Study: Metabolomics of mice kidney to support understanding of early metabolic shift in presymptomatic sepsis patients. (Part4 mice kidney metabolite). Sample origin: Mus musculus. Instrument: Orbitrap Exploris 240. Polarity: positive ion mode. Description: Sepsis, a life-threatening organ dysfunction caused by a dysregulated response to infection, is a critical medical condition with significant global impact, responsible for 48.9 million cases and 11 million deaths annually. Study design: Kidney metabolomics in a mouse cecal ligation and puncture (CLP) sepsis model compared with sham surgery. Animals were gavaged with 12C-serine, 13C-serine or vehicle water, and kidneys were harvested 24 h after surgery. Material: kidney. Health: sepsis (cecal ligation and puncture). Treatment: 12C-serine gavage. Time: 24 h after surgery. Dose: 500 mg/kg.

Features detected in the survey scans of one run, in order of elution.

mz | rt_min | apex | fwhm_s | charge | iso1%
147.047 | 5.01 | 2.0e6 | 3 | - | -
164.074 | 5.01 | 1.3e6 | 3 | - | -
467.267 | 5.01 | 1.1e6 | 3 | 2 | 46
222.112 | 5.01 | 9.6e5 | 11 | - | -
498.256 | 5.01 | 9.4e5 | 3 | 1 | 25
246.145 | 5.01 | 5.1e5 | 5 | - | -
322.215 | 5.01 | 3.5e5 | 3 | - | -
490.287 | 5.01 | 2.6e5 | 2 | - | -
263.124 | 5.01 | 2.6e5 | 2 | - | -
293.113 | 5.02 | 6.3e5 | 3 | - | -
406.746 | 5.02 | 3.1e5 | 3 | - | -
387.272 | 5.04 | 1.9e6 | 3 | 1 | 19
432.155 | 5.04 | 1.6e6 | 3 | 1 | 20
359.265 | 5.04 | 6.6e5 | 3 | - | -
436.272 | 5.04 | 5.9e5 | 3 | 2 | 38
326.182 | 5.04 | 5.4e5 | 3 | - | -
257.113 | 5.04 | 5.0e5 | 3 | - | -
632.842 | 5.04 | 4.8e5 | 3 | 2 | 71
152.057 | 5.04 | 2.9e5 | 3 | - | -
437.251 | 5.04 | 2.9e5 | 3 | - | -
471.220 | 5.05 | 1.6e6 | 3 | 1 | 21
515.192 | 5.05 | 1.6e6 | 3 | 1 | 26
359.241 | 5.05 | 1.6e6 | 3 | 1 | 16
276.144 | 5.05 | 7.7e5 | 3 | 1 | 16
459.293 | 5.05 | 5.9e5 | 3 | - | -
159.149 | 5.05 | 5.4e5 | 3 | - | -
637.094 | 5.05 | 3.3e5 | 3 | - | -
525.194 | 5.05 | 3.0e5 | 2 | - | -
187.108 | 5.05 | 2.9e5 | 3 | - | -
370.209 | 5.05 | 2.7e5 | 3 | - | -
575.125 | 5.06 | 9.9e5 | 3 | 1 | 25
138.043 | 5.06 | 9.0e5 | 4 | - | -
630.167 | 5.06 | 8.0e5 | 3 | - | -
460.288 | 5.06 | 5.9e5 | 3 | 1 | 18
369.013 | 5.06 | 5.3e5 | 4 | 1 | 13
317.182 | 5.06 | 3.3e5 | 6 | - | -
313.126 | 5.06 | 2.6e5 | 3 | - | -
290.117 | 5.06 | 2.6e5 | 3 | - | -
417.246 | 5.07 | 1.7e6 | 3 | 1 | 22
442.770 | 5.07 | 6.8e5 | 3 | 2 | 43
375.235 | 5.07 | 6.0e5 | 3 | - | -
388.256 | 5.07 | 5.1e5 | 3 | - | -
129.055 | 5.07 | 3.6e5 | 3 | - | -
310.176 | 5.08 | 2.1e6 | 8 | 1 | 17
307.044 | 5.08 | 1.5e6 | 5 | 1 | 12
201.123 | 5.08 | 1.1e6 | 3 | - | -
217.118 | 5.08 | 9.0e5 | 3 | - | -
345.225 | 5.08 | 7.2e5 | 3 | 1 | 9
502.786 | 5.08 | 6.8e5 | 3 | 2 | 61
316.187 | 5.08 | 5.2e5 | 3 | - | -
288.144 | 5.08 | 3.8e5 | 3 | - | -
151.061 | 5.08 | 2.7e5 | 3 | - | -
388.154 | 5.09 | 1.1e6 | 3 | - | -
223.117 | 5.09 | 9.8e5 | 15 | 1 | 10
274.176 | 5.09 | 6.9e5 | 3 | - | -
466.240 | 5.09 | 4.8e5 | 3 | - | -
479.256 | 5.09 | 3.5e5 | 3 | 2 | 48
225.645 | 5.09 | 3.3e5 | 2 | - | -
222.079 | 5.10 | 1.7e6 | 3 | - | -
225.160 | 5.10 | 7.6e5 | 3 | - | -
359.265 | 5.10 | 5.9e5 | 3 | - | -
374.240 | 5.10 | 4.3e5 | 3 | - | -
205.053 | 5.10 | 3.6e5 | 3 | - | -
490.161 | 5.10 | 3.4e5 | 3 | - | -
572.352 | 5.10 | 2.7e5 | 2 | - | -
284.099 | 5.11 | 1.5e6 | 3 | - | -
152.057 | 5.11 | 1.2e6 | 3 | - | -
269.113 | 5.11 | 5.1e5 | 3 | - | -
306.081 | 5.11 | 4.1e5 | 2 | - | -
374.204 | 5.11 | 2.9e5 | 3 | - | -
428.287 | 5.11 | 2.6e5 | 4 | 1 | 24
232.118 | 5.11 | 2.6e5 | 3 | - | -
331.198 | 5.12 | 6.8e5 | 3 | - | -
284.124 | 5.12 | 6.3e5 | 3 | - | -
302.135 | 5.12 | 6.2e5 | 3 | - | -
342.127 | 5.12 | 5.4e5 | 3 | - | -
331.234 | 5.12 | 4.1e5 | 3 | - | -
290.171 | 5.12 | 3.6e5 | 3 | - | -
320.145 | 5.12 | 3.5e5 | 3 | - | -
490.599 | 5.12 | 3.2e5 | 3 | 3 | 66
267.098 | 5.12 | 3.2e5 | 3 | - | -
332.182 | 5.12 | 3.1e5 | 3 | - | -
225.121 | 5.13 | 8.0e5 | 3 | - | -
430.229 | 5.13 | 6.5e5 | 3 | - | -
471.220 | 5.13 | 5.5e5 | 3 | - | -
246.170 | 5.13 | 4.0e5 | 3 | - | -
144.065 | 5.13 | 3.5e5 | 4 | - | -
522.277 | 5.13 | 3.2e5 | 3 | - | -
89.060 | 5.15 | 1.2e6 | 3 | - | -
246.145 | 5.15 | 6.4e5 | 3 | - | -
588.309 | 5.15 | 4.9e5 | 3 | - | -
173.078 | 5.15 | 4.1e5 | 3 | - | -
529.309 | 5.15 | 3.4e5 | 3 | - | -
133.086 | 5.15 | 2.7e5 | 3 | - | -
280.129 | 5.16 | 1.8e6 | 3 | - | -
409.219 | 5.16 | 8.6e5 | 3 | - | -
241.118 | 5.16 | 4.5e5 | 3 | - | -
258.144 | 5.16 | 4.3e5 | 3 | - | -
353.552 | 5.16 | 4.2e5 | 3 | 3 | 40
240.134 | 5.16 | 3.6e5 | 3 | - | -
286.176 | 5.16 | 3.5e5 | 3 | - | -
529.824 | 5.16 | 3.4e5 | 3 | 2 | 56
239.102 | 5.16 | 3.1e5 | 3 | - | -
434.189 | 5.16 | 3.0e5 | 3 | - | -
317.218 | 5.16 | 2.9e5 | 3 | - | -
377.202 | 5.16 | 2.6e5 | 3 | - | -
245.112 | 5.17 | 8.7e5 | 3 | - | -
216.086 | 5.17 | 8.3e5 | 3 | - | -
296.123 | 5.17 | 6.5e5 | 3 | 1 | 13
314.080 | 5.17 | 5.5e5 | 3 | - | -
533.291 | 5.17 | 5.2e5 | 3 | 1 | 25
361.207 | 5.17 | 4.8e5 | 3 | - | -
318.165 | 5.17 | 4.7e5 | 3 | - | -
261.144 | 5.17 | 4.6e5 | 3 | - | -
136.061 | 5.17 | 4.5e5 | 3 | - | -
275.052 | 5.18 | 1.1e6 | 3 | - | -
316.095 | 5.18 | 1.0e6 | 3 | - | -
337.021 | 5.18 | 8.9e5 | 3 | 1 | 13
527.104 | 5.18 | 7.5e5 | 3 | - | -
199.021 | 5.18 | 7.0e5 | 3 | - | -
444.259 | 5.18 | 6.3e5 | 3 | 2 | 49
293.112 | 5.18 | 6.1e5 | 3 | 1 | 12
95.012 | 5.18 | 5.2e5 | 3 | - | -
292.168 | 5.18 | 4.9e5 | 3 | - | -
194.065 | 5.18 | 4.7e5 | 3 | - | -
362.155 | 5.18 | 3.4e5 | 5 | - | -
113.023 | 5.18 | 2.9e5 | 3 | - | -
473.307 | 5.18 | 2.8e5 | 3 | - | -
274.139 | 5.18 | 2.6e5 | 3 | - | -
505.178 | 5.19 | 2.1e6 | 3 | - | -
253.092 | 5.19 | 1.8e6 | 3 | - | -
215.139 | 5.19 | 1.8e6 | 8 | 1 | 11
511.163 | 5.19 | 1.3e6 | 3 | - | -
527.160 | 5.19 | 1.3e6 | 3 | 1 | 26
499.286 | 5.19 | 1.1e6 | 3 | 1 | 28
345.212 | 5.19 | 9.4e5 | 3 | - | -
460.275 | 5.19 | 9.2e5 | 3 | - | -
291.048 | 5.19 | 8.7e5 | 3 | - | -
243.182 | 5.19 | 6.3e5 | 3 | - | -
467.224 | 5.19 | 6.0e5 | 3 | - | -
485.358 | 5.19 | 5.4e5 | 2 | - | -
90.055 | 5.19 | 5.3e5 | 3 | - | -
276.154 | 5.19 | 4.9e5 | 3 | - | -
391.218 | 5.19 | 4.4e5 | 3 | - | -
71.049 | 5.19 | 4.0e5 | 3 | - | -
184.060 | 5.19 | 3.8e5 | 3 | - | -
398.736 | 5.19 | 3.6e5 | 3 | - | -
114.055 | 5.19 | 3.3e5 | 3 | - | -
182.081 | 5.19 | 3.1e5 | 3 | - | -
138.043 | 5.19 | 2.6e5 | 3 | - | -
409.241 | 5.19 | 2.6e5 | 3 | - | -
400.201 | 5.20 | 1.8e6 | 3 | 2 | 39
334.690 | 5.20 | 9.6e5 | 3 | 2 | 33
287.171 | 5.20 | 6.8e5 | 3 | 2 | 34
444.292 | 5.20 | 5.5e5 | 3 | - | -
573.335 | 5.20 | 5.3e5 | 2 | - | -
799.394 | 5.20 | 3.8e5 | 2 | - | -
375.187 | 5.20 | 3.5e5 | 4 | - | -
117.054 | 5.20 | 3.1e5 | 4 | - | -
359.240 | 5.21 | 1.0e6 | 3 | 1 | 16
118.086 | 5.21 | 8.0e5 | 7 | - | -
387.271 | 5.21 | 5.0e5 | 3 | 1 | 20
556.309 | 5.22 | 1.8e6 | 3 | 1 | 28
276.144 | 5.22 | 1.6e6 | 3 | - | -
69.033 | 5.22 | 1.1e6 | 2 | - | -
144.065 | 5.22 | 1.0e6 | 2 | - | -
208.133 | 5.22 | 9.5e5 | 5 | 1 | 15
244.191 | 5.22 | 6.8e5 | 3 | - | -
486.304 | 5.22 | 4.9e5 | 3 | - | -
373.185 | 5.22 | 4.5e5 | 3 | - | -
243.655 | 5.22 | 3.1e5 | 2 | - | -
217.118 | 5.22 | 2.8e5 | 3 | - | -
310.140 | 5.24 | 1.3e6 | 3 | 1 | 13
389.251 | 5.24 | 3.9e5 | 3 | - | -
72.081 | 5.25 | 1.9e6 | 3 | 1 | 4
188.092 | 5.25 | 1.2e6 | 3 | 1 | 9
211.105 | 5.25 | 8.9e5 | 3 | - | -
170.081 | 5.25 | 7.0e5 | 3 | 1 | 9
113.060 | 5.25 | 7.0e5 | 3 | - | -
210.074 | 5.25 | 6.7e5 | 3 | - | -
183.113 | 5.25 | 6.3e5 | 3 | - | -
488.283 | 5.25 | 2.9e5 | 3 | - | -
98.060 | 5.26 | 1.2e6 | 3 | - | -
152.057 | 5.26 | 9.2e5 | 3 | - | -
76.039 | 5.26 | 6.5e5 | 3 | - | -
341.043 | 5.26 | 5.6e5 | 3 | - | -
549.617 | 5.26 | 5.4e5 | 3 | 3 | 92
116.070 | 5.26 | 4.8e5 | 9 | - | -
424.199 | 5.26 | 4.8e5 | 3 | 2 | 44
243.990 | 5.26 | 4.8e5 | 3 | - | -
560.305 | 5.26 | 3.7e5 | 3 | - | -
363.025 | 5.26 | 2.8e5 | 3 | - | -
160.076 | 5.26 | 2.7e5 | 3 | - | -
120.065 | 5.27 | 1.0e6 | 3 | - | -
260.161 | 5.27 | 8.5e5 | 3 | - | -
283.129 | 5.27 | 8.0e5 | 3 | - | -
357.214 | 5.27 | 7.9e5 | 3 | - | -
241.116 | 5.27 | 6.8e5 | 3 | - | -
494.120 | 5.27 | 5.4e5 | 3 | - | -
553.299 | 5.27 | 4.0e5 | 3 | - | -
